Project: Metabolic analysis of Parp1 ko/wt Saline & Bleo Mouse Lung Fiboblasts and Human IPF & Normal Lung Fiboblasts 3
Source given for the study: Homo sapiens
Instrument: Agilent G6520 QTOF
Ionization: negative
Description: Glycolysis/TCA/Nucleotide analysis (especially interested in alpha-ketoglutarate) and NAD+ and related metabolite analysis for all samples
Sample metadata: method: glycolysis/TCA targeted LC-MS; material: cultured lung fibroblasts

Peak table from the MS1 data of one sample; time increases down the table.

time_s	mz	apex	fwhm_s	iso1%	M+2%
120	896.627	2.4e3	16	52	43
120	206.996	2.3e3	34	-	-
120	742.525	2.3e3	18	44	-
120	854.609	2.0e3	19	59	42
120	862.567	1.0e3	9	-	-
121	780.566	2.0e3	19	-	-
121	832.605	1.4e3	22	-	-
121	830.598	1.3e3	18	-	-
121	880.622	7.4e2	8	-	-
122	802.576	2.6e3	21	47	-
122	744.553	2.1e3	20	52	-
122	797.552	2.0e3	11	-	-
122	815.575	1.9e3	18	-	-
122	571.465	1.8e3	23	-	-
123	534.487	2.5e3	23	-	-
123	731.576	2.5e3	20	-	-
123	774.547	2.4e3	18	56	-
123	657.524	2.3e3	19	53	-
123	687.551	2.0e3	21	54	58
123	874.684	1.8e3	14	43	-
123	736.511	1.6e3	16	-	-
123	387.280	1.2e3	5	-	-
123	741.515	1.2e3	20	-	-
123	897.634	1.1e3	8	-	-
123	661.512	1.1e3	9	-	-
123	735.534	9.9e2	8	-	-
123	857.661	9.6e2	9	-	-
123	342.069	7.6e2	10	-	-
124	692.619	2.6e3	22	54	-
124	650.571	2.6e3	22	-	-
124	725.533	2.5e3	22	-	-
124	673.489	2.4e3	20	54	-
124	601.476	2.1e3	19	-	-
124	599.520	2.1e3	24	-	-
124	465.319	1.8e3	24	-	-
124	736.522	1.7e3	16	-	-
124	739.527	1.6e3	31	-	-
124	571.471	1.5e3	14	-	-
124	773.539	1.1e3	11	-	-
124	787.600	1.1e3	5	-	-
